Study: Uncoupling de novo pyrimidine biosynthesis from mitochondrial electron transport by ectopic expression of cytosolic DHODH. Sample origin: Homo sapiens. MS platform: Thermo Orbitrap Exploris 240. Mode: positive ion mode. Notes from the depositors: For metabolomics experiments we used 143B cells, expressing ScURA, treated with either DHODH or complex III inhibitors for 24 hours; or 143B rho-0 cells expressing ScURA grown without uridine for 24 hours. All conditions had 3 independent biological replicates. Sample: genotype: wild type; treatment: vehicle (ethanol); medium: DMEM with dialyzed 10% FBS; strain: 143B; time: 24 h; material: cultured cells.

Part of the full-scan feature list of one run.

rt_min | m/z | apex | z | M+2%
4.25 | 132.102 | 1.2e8 | 1 | -
4.25 | 100.076 | 2.8e6 | - | -
4.25 | 130.159 | 1.5e6 | 1 | -
4.30 | 150.058 | 4.8e6 | - | -
4.31 | 86.096 | 2.2e7 | 1 | -
4.33 | 104.071 | 3.0e6 | - | -
4.42 | 100.076 | 3.0e6 | - | -
4.47 | 133.105 | 7.1e6 | - | -
4.48 | 194.085 | 2.0e6 | - | -
4.53 | 86.096 | 2.4e7 | - | -
4.55 | 212.095 | 1.5e7 | - | -
4.56 | 86.097 | 2.1e7 | - | -
4.59 | 86.096 | 2.0e7 | 1 | -
4.61 | 194.085 | 2.4e6 | - | -
4.62 | 104.071 | 2.6e6 | - | -
4.65 | 151.062 | 1.6e6 | 1 | -
4.67 | 104.053 | 1.6e6 | - | -
4.70 | 104.071 | 3.2e6 | - | -
4.70 | 194.085 | 2.6e6 | - | -
4.70 | 171.113 | 2.2e6 | - | -
4.72 | 212.095 | 1.4e7 | - | -
4.72 | 133.105 | 3.7e6 | - | -
4.73 | 100.076 | 2.8e6 | - | -
4.76 | 150.058 | 4.1e7 | 1 | 4
4.76 | 133.032 | 4.4e6 | 1 | 4
4.78 | 104.053 | 2.3e6 | 1 | -
4.79 | 205.097 | 4.5e6 | - | -
4.83 | 86.096 | 6.0e6 | - | -
4.83 | 104.053 | 2.0e6 | - | -
4.89 | 206.101 | 1.5e6 | - | -
4.92 | 188.071 | 1.6e7 | 1 | -
4.93 | 100.076 | 2.9e6 | - | -
4.95 | 104.071 | 3.2e6 | - | -
5.04 | 104.071 | 3.8e6 | - | -
5.06 | 205.097 | 2.5e7 | 1 | 1
5.06 | 100.076 | 2.9e6 | - | -
5.06 | 159.092 | 1.7e6 | 1 | -
5.07 | 188.071 | 2.5e7 | 1 | 1
5.07 | 212.095 | 1.5e7 | - | -
5.07 | 118.086 | 3.0e6 | - | -
5.07 | 171.113 | 2.4e6 | - | -
5.12 | 100.076 | 2.9e6 | - | -
5.15 | 118.086 | 8.1e6 | - | -
5.17 | 104.071 | 3.8e6 | - | -
5.17 | 72.081 | 2.1e6 | - | -
5.20 | 132.102 | 3.7e6 | - | -
5.20 | 189.074 | 1.6e6 | - | -
5.23 | 118.086 | 1.8e7 | - | -
5.23 | 72.081 | 4.5e6 | - | -
5.26 | 194.085 | 1.9e6 | - | -
5.28 | 126.136 | 2.8e6 | - | -
5.32 | 118.086 | 2.7e7 | - | -
5.35 | 72.081 | 7.7e6 | - | -
5.35 | 126.136 | 6.0e6 | - | -
5.38 | 104.071 | 4.0e6 | - | -
5.42 | 72.081 | 1.3e7 | - | -
5.43 | 118.086 | 6.3e7 | - | -
5.43 | 100.076 | 2.9e6 | - | -
5.45 | 80.131 | 1.9e6 | - | -
5.46 | 116.071 | 5.4e6 | - | -
5.46 | 104.071 | 4.1e6 | 1 | -
5.48 | 118.088 | 1.8e6 | - | -
5.49 | 212.095 | 1.8e7 | - | -
5.51 | 104.071 | 3.6e6 | - | -
5.51 | 194.085 | 2.9e6 | 1 | -
5.52 | 126.136 | 1.4e7 | 1 | -
5.55 | 118.086 | 7.6e7 | 1 | -
5.55 | 72.081 | 1.9e7 | 1 | -
5.55 | 119.090 | 4.4e6 | 1 | -
5.55 | 80.131 | 3.1e6 | 1 | -
5.55 | 100.076 | 2.6e6 | - | -
5.57 | 116.071 | 3.8e7 | - | -
5.60 | 118.086 | 7.1e7 | - | -
5.60 | 126.136 | 1.5e7 | 1 | 1
5.60 | 80.131 | 3.6e6 | 1 | -
5.60 | 70.065 | 2.0e6 | - | -
5.62 | 171.113 | 2.7e6 | - | -
5.63 | 72.081 | 1.9e7 | - | -
5.68 | 116.071 | 7.8e7 | - | -
5.73 | 70.065 | 6.0e6 | - | -
5.76 | 116.071 | 1.4e8 | 1 | -
5.77 | 70.065 | 6.7e6 | - | -
5.79 | 100.076 | 2.7e6 | - | -
5.86 | 70.065 | 9.3e6 | 1 | -
5.86 | 117.074 | 9.2e6 | - | -
5.86 | 100.076 | 2.7e6 | - | -
5.93 | 116.071 | 1.6e8 | - | -
5.93 | 70.065 | 9.2e6 | - | -
5.93 | 90.091 | 3.5e6 | 1 | -
5.96 | 327.159 | 3.2e6 | 1 | 4
5.97 | 194.085 | 2.3e6 | 1 | -
5.99 | 165.055 | 1.6e6 | - | -
6.02 | 212.095 | 2.4e7 | - | -
6.02 | 104.071 | 2.8e6 | - | -
6.04 | 100.076 | 2.8e6 | - | -
6.05 | 116.071 | 8.6e7 | - | -
6.05 | 183.085 | 2.3e6 | - | -
6.08 | 194.085 | 2.1e6 | - | -
6.10 | 212.095 | 2.8e7 | - | -
6.11 | 182.081 | 5.2e7 | - | -
6.11 | 165.055 | 9.0e6 | - | -
6.11 | 104.071 | 3.2e6 | - | -
6.11 | 136.076 | 2.2e6 | - | -
6.16 | 104.071 | 3.1e6 | - | -
6.16 | 100.076 | 2.8e6 | - | -
6.16 | 171.113 | 2.7e6 | - | -
6.16 | 239.139 | 1.5e6 | 1 | -
6.19 | 212.095 | 3.2e7 | 1 | 5
6.19 | 122.081 | 1.7e6 | - | -
6.22 | 136.076 | 3.5e6 | 1 | -
6.22 | 166.058 | 1.4e6 | 1 | -
6.22 | 123.044 | 1.4e6 | 1 | -
6.25 | 213.098 | 2.7e6 | 1 | -
6.27 | 182.081 | 7.7e7 | 1 | 1
6.27 | 165.055 | 1.4e7 | - | -
6.27 | 177.043 | 2.0e6 | - | -
6.28 | 136.076 | 3.7e6 | 1 | -
6.28 | 147.044 | 1.5e6 | 1 | -
6.28 | 123.044 | 1.4e6 | 1 | -
6.30 | 122.081 | 3.8e6 | 1 | -
6.31 | 118.086 | 1.4e6 | - | -
6.39 | 104.071 | 2.0e6 | - | -
6.39 | 194.085 | 1.6e6 | - | -
6.42 | 100.076 | 2.6e6 | - | -
6.58 | 177.043 | 4.2e6 | - | -
6.63 | 102.128 | 3.2e6 | 1 | -
6.64 | 177.043 | 4.5e6 | - | -
6.64 | 181.038 | 1.4e6 | - | -
6.67 | 179.041 | 4.7e6 | - | -
6.75 | 179.041 | 5.1e6 | - | -
6.75 | 100.076 | 2.5e6 | - | -
6.80 | 177.043 | 5.6e6 | - | -
6.81 | 179.040 | 5.7e6 | - | -
6.84 | 100.076 | 2.2e6 | - | -
6.86 | 306.049 | 1.7e6 | 1 | -
6.86 | 166.053 | 1.6e6 | 1 | 5
6.90 | 177.043 | 6.1e6 | - | -
6.92 | 181.038 | 2.1e6 | - | -
6.95 | 247.058 | 1.6e6 | 1 | -
7.00 | 177.043 | 6.8e6 | - | -
7.03 | 179.041 | 6.8e6 | - | -
7.04 | 120.066 | 4.4e6 | - | -
7.06 | 445.055 | 1.3e6 | - | -
7.11 | 177.043 | 7.5e6 | - | -
7.12 | 336.053 | 4.9e6 | - | -
7.12 | 285.047 | 4.7e6 | - | -
7.12 | 342.044 | 3.4e6 | - | -
7.12 | 283.050 | 3.0e6 | - | -
7.12 | 287.044 | 2.9e6 | - | -
7.12 | 448.051 | 1.9e6 | - | -
7.14 | 707.076 | 2.4e6 | - | -
7.14 | 554.057 | 1.7e6 | - | -
7.14 | 551.062 | 1.6e6 | - | -
7.15 | 338.050 | 9.8e6 | - | -
7.15 | 717.061 | 9.8e6 | 1 | 41
7.15 | 177.043 | 7.4e6 | - | -
7.15 | 181.038 | 2.6e6 | - | -
7.15 | 310.113 | 2.0e6 | 1 | -
7.15 | 102.055 | 1.9e6 | - | -
7.17 | 713.067 | 2.2e7 | 1 | 79
7.17 | 711.070 | 1.8e7 | 1 | -
7.17 | 709.073 | 9.1e6 | 1 | -
7.17 | 179.041 | 7.6e6 | - | -
7.17 | 74.060 | 4.1e6 | - | -
7.17 | 446.054 | 3.1e6 | 1 | -
7.17 | 552.060 | 2.7e6 | - | -
7.17 | 444.057 | 2.3e6 | - | -
7.17 | 553.059 | 2.3e6 | - | -
7.18 | 120.066 | 6.0e7 | - | -
7.18 | 721.055 | 1.4e6 | - | -
7.20 | 102.055 | 1.9e7 | - | -
7.20 | 340.047 | 7.9e6 | - | -
7.20 | 64.528 | 1.9e6 | - | -
7.22 | 132.077 | 4.6e6 | - | -
7.22 | 180.087 | 1.7e6 | - | -
7.23 | 258.099 | 6.1e6 | - | -
7.23 | 104.107 | 3.1e6 | - | -
7.23 | 198.097 | 1.7e6 | - | -
7.23 | 120.063 | 1.5e6 | - | -
7.25 | 74.060 | 2.1e7 | 1 | -
7.25 | 121.069 | 8.0e6 | 1 | -
7.25 | 170.058 | 6.2e6 | - | -
7.25 | 184.073 | 3.6e6 | 1 | -
7.25 | 203.053 | 3.5e6 | 1 | -
7.25 | 213.098 | 2.6e6 | 1 | -
7.26 | 258.110 | 1.5e9 | 1 | 1
7.26 | 120.066 | 1.8e8 | 1 | 1
7.26 | 104.107 | 6.5e6 | 1 | -
7.26 | 64.528 | 4.9e6 | - | -
7.26 | 336.088 | 4.3e6 | 1 | -
7.26 | 259.107 | 3.9e6 | - | -
7.26 | 349.118 | 1.5e6 | 1 | -
7.28 | 309.129 | 3.9e6 | 1 | -
7.28 | 125.000 | 2.3e6 | - | -
7.28 | 446.159 | 1.3e6 | 1 | -
7.29 | 280.092 | 4.3e7 | 1 | 1
7.29 | 515.213 | 8.2e6 | 1 | -
7.29 | 537.195 | 8.0e6 | 1 | -
7.29 | 258.093 | 1.4e6 | - | -
7.31 | 296.066 | 2.8e6 | - | -
7.32 | 147.076 | 8.8e6 | - | -
7.32 | 234.077 | 5.0e6 | - | -
7.32 | 170.058 | 4.5e6 | - | -
7.32 | 194.085 | 2.4e6 | - | -
7.32 | 251.124 | 1.6e6 | 1 | -
7.32 | 194.102 | 1.4e6 | - | -
7.34 | 132.077 | 2.7e7 | 1 | 1
7.34 | 90.055 | 2.5e7 | - | -
7.34 | 104.071 | 3.1e6 | 1 | -
7.34 | 171.113 | 2.5e6 | 1 | -
7.34 | 284.080 | 1.4e6 | - | -
7.36 | 130.050 | 1.2e7 | - | -
7.37 | 170.058 | 4.6e6 | 1 | -
7.39 | 90.055 | 3.1e7 | 1 | 1
7.39 | 190.107 | 1.3e6 | 1 | -
7.40 | 169.058 | 4.4e6 | - | -
7.42 | 84.044 | 6.4e6 | - | -
7.42 | 666.133 | 2.8e6 | - | -
7.42 | 100.076 | 2.6e6 | - | -
7.42 | 147.072 | 1.5e6 | - | -
7.43 | 129.066 | 9.0e6 | 1 | 2
7.43 | 148.073 | 1.7e6 | - | -
7.45 | 130.050 | 6.7e7 | - | -
7.48 | 258.110 | 1.4e8 | - | -
7.48 | 194.085 | 3.1e6 | - | -
7.48 | 147.072 | 2.8e6 | - | -
7.49 | 330.073 | 4.5e6 | 1 | 5
7.49 | 100.076 | 2.5e6 | - | -
7.51 | 84.044 | 1.4e7 | - | -
7.51 | 101.071 | 5.9e6 | - | -
7.52 | 171.113 | 1.7e6 | - | -
7.54 | 84.044 | 1.5e7 | 1 | -
7.56 | 130.050 | 1.5e8 | 1 | 1
7.56 | 148.073 | 3.8e6 | 1 | -
7.57 | 101.071 | 7.2e6 | 1 | -
7.59 | 147.076 | 6.6e8 | 1 | 1
7.59 | 148.080 | 3.7e7 | 1 | 1
7.59 | 84.044 | 1.8e7 | 1 | -
7.60 | 130.050 | 1.7e8 | 1 | 1
7.60 | 148.060 | 5.3e6 | - | -
7.62 | 184.073 | 1.6e7 | - | -
7.62 | 147.078 | 1.3e7 | 1 | -
7.62 | 147.081 | 4.2e6 | - | -
7.62 | 147.082 | 2.3e6 | - | -
7.62 | 358.164 | 1.4e6 | 1 | -
7.63 | 148.073 | 4.7e6 | - | -
7.63 | 132.102 | 2.1e6 | 1 | -
7.65 | 664.117 | 1.0e7 | 1 | 6
7.65 | 147.073 | 4.3e6 | - | -
7.68 | 131.053 | 6.0e6 | - | -
7.70 | 133.061 | 2.5e6 | - | -
7.70 | 332.562 | 1.3e6 | 2 | -
7.71 | 104.071 | 3.6e6 | - | -
7.73 | 149.082 | 1.3e6 | - | -
7.76 | 262.051 | 1.5e7 | 1 | 4
7.76 | 100.076 | 2.9e6 | - | -
7.80 | 185.077 | 4.1e7 | - | -
7.82 | 308.091 | 8.1e7 | 1 | 4
7.82 | 491.157 | 7.2e6 | 1 | 3
7.82 | 100.076 | 2.6e6 | - | -
7.84 | 104.071 | 6.8e6 | 1 | -
7.84 | 615.175 | 2.1e6 | 1 | -
7.84 | 106.050 | 2.0e6 | - | -
7.84 | 90.055 | 1.6e6 | - | -
7.85 | 148.080 | 3.2e6 | - | -
7.87 | 190.071 | 2.2e6 | - | -
7.88 | 513.139 | 2.3e6 | - | -
7.90 | 102.055 | 3.2e6 | 1 | -
7.90 | 194.085 | 2.4e6 | - | -
7.93 | 148.060 | 1.1e8 | 1 | 1
7.93 | 216.063 | 3.8e6 | 1 | -
7.93 | 185.071 | 2.5e6 | - | -
7.94 | 106.050 | 8.3e6 | - | -
7.94 | 399.129 | 2.1e6 | 1 | -
7.97 | 102.055 | 3.8e6 | - | -
7.99 | 185.071 | 4.1e6 | 1 | -
8.00 | 184.073 | 1.2e9 | 1 | -
8.00 | 395.161 | 4.4e6 | 1 | -
8.00 | 148.063 | 1.5e6 | - | -
8.02 | 176.103 | 7.1e6 | - | -
8.02 | 367.152 | 1.4e6 | - | -
8.04 | 184.066 | 3.4e6 | - | -
8.04 | 389.121 | 2.0e6 | 1 | -
8.05 | 367.139 | 2.0e8 | 1 | 2
8.05 | 184.069 | 1.3e7 | - | -
8.05 | 184.079 | 9.7e6 | - | -
8.05 | 186.077 | 9.4e6 | 1 | -
8.05 | 550.206 | 6.3e6 | 1 | -
8.05 | 159.076 | 4.6e6 | - | -
8.05 | 427.106 | 4.2e6 | 1 | -
8.05 | 185.071 | 3.9e6 | - | -
8.05 | 184.082 | 1.7e6 | - | -
8.05 | 125.000 | 1.5e6 | - | -
8.05 | 776.955 | 1.5e6 | - | -
8.05 | 186.080 | 1.4e6 | - | -
8.07 | 206.055 | 2.8e6 | - | -
8.10 | 184.069 | 6.2e6 | - | -
8.11 | 359.169 | 1.4e6 | 1 | -
8.14 | 842.035 | 3.0e6 | - | -
8.14 | 198.085 | 1.5e6 | - | -
8.16 | 176.103 | 6.2e7 | 1 | 1
8.16 | 399.145 | 4.1e6 | 1 | 5
8.17 | 159.076 | 2.4e7 | 1 | 1
8.17 | 777.187 | 1.7e6 | - | -
8.19 | 177.106 | 4.4e6 | 1 | -
8.19 | 113.071 | 1.4e6 | - | -
8.20 | 130.050 | 3.1e6 | - | -
8.20 | 777.110 | 1.6e6 | - | -
8.22 | 841.952 | 3.6e6 | - | -
8.22 | 245.113 | 2.1e6 | 1 | -
8.24 | 841.868 | 4.3e6 | - | -
8.24 | 777.264 | 1.9e6 | - | -
8.25 | 134.045 | 5.2e6 | 1 | -
8.28 | 841.618 | 2.3e6 | 2 | -
8.28 | 171.113 | 2.0e6 | - | -
8.28 | 476.161 | 1.6e6 | - | -
8.30 | 104.107 | 7.4e6 | - | -
8.33 | 293.098 | 8.9e6 | 1 | 1
8.33 | 841.701 | 3.1e6 | - | -
8.33 | 365.106 | 1.4e6 | 1 | -
8.34 | 104.071 | 2.7e6 | 1 | -
8.34 | 777.033 | 1.4e6 | - | -
8.38 | 186.076 | 3.9e6 | - | -
8.39 | 104.107 | 1.5e7 | 1 | -
8.39 | 360.150 | 2.1e6 | 1 | -
8.39 | 325.113 | 1.5e6 | 1 | -
8.41 | 343.124 | 2.4e6 | 1 | -
8.44 | 67.566 | 1.7e6 | - | -
8.45 | 186.076 | 1.1e7 | - | -
8.47 | 265.112 | 9.8e6 | 1 | 5
8.47 | 841.785 | 4.0e6 | - | -
8.48 | 608.089 | 4.0e7 | 1 | 5
8.48 | 213.098 | 1.5e6 | - | -
8.50 | 625.116 | 4.7e6 | 1 | 5
8.50 | 422.036 | 1.8e6 | 1 | -
8.50 | 405.010 | 1.7e6 | 1 | -
8.51 | 204.087 | 2.5e7 | 1 | -
8.53 | 138.055 | 2.5e6 | 1 | -
8.55 | 186.076 | 1.5e7 | 1 | 1
8.55 | 205.090 | 2.2e6 | 1 | -
8.55 | 168.066 | 2.0e6 | - | -
8.55 | 630.071 | 1.5e6 | - | -
8.58 | 706.066 | 2.1e6 | 1 | 6
8.59 | 428.037 | 2.5e6 | 1 | -
8.70 | 144.982 | 2.4e6 | 1 | 45
8.72 | 416.861 | 3.5e6 | 1 | 3
8.78 | 176.971 | 1.4e6 | - | -
8.90 | 176.971 | 2.2e6 | - | -
8.92 | 98.984 | 1.9e6 | - | -
9.01 | 223.075 | 1.9e6 | 1 | 5
9.16 | 171.113 | 1.6e6 | - | -
9.20 | 584.089 | 1.9e6 | 1 | 4
9.20 | 405.010 | 1.9e6 | 1 | 3
9.20 | 171.113 | 1.6e6 | - | -
9.23 | 184.073 | 2.4e6 | 1 | -
9.23 | 194.085 | 2.0e6 | - | -
9.25 | 212.095 | 1.7e7 | 1 | 5
9.25 | 213.098 | 1.3e6 | 1 | 6
9.26 | 147.076 | 1.5e6 | 1 | -
9.26 | 136.062 | 1.5e6 | 1 | -
9.28 | 508.003 | 2.3e7 | 1 | 3
9.30 | 242.642 | 4.9e6 | 2 | -
9.34 | 529.985 | 1.6e6 | - | -
9.45 | 283.019 | 1.5e6 | 1 | -
9.47 | 277.103 | 1.8e6 | 1 | -
9.55 | 171.113 | 1.6e6 | - | -
9.67 | 613.160 | 2.1e6 | 1 | 7
9.69 | 104.071 | 2.1e6 | - | -
9.74 | 194.085 | 1.3e6 | - | -
9.78 | 171.113 | 1.7e6 | - | -
9.88 | 74.096 | 1.4e6 | - | -
9.91 | 100.076 | 2.6e6 | - | -
9.96 | 502.003 | 4.3e6 | 1 | 3
9.96 | 484.976 | 4.1e6 | 1 | 3
9.96 | 506.958 | 1.5e6 | 1 | 5
10.19 | 137.071 | 5.6e6 | - | -
10.19 | 483.992 | 3.3e6 | 1 | 3
10.19 | 171.113 | 1.6e6 | - | -
10.19 | 369.250 | 1.4e6 | 1 | -
10.36 | 137.071 | 1.0e7 | - | -
10.41 | 133.097 | 1.5e6 | - | -
10.43 | 137.071 | 1.3e7 | - | -
10.43 | 171.113 | 2.1e6 | - | -
10.43 | 276.196 | 1.8e6 | 1 | -
10.50 | 156.077 | 7.5e6 | 1 | -
10.50 | 133.097 | 7.3e6 | 1 | -
10.50 | 116.071 | 2.7e6 | 1 | -
10.55 | 74.096 | 1.9e6 | - | -
10.63 | 598.068 | 3.8e6 | 1 | 4
10.63 | 405.010 | 2.0e6 | 1 | -
10.64 | 212.095 | 1.1e7 | - | -
10.64 | 194.085 | 1.6e6 | - | -
10.67 | 523.998 | 5.1e6 | 1 | 3
10.80 | 137.071 | 1.4e7 | - | -
10.86 | 137.071 | 1.5e7 | 1 | -
10.91 | 171.113 | 1.5e6 | - | -
10.92 | 74.096 | 2.1e6 | - | -
11.03 | 171.113 | 1.6e6 | - | -
11.03 | 246.181 | 1.3e6 | 1 | -
11.05 | 176.971 | 1.4e6 | - | -
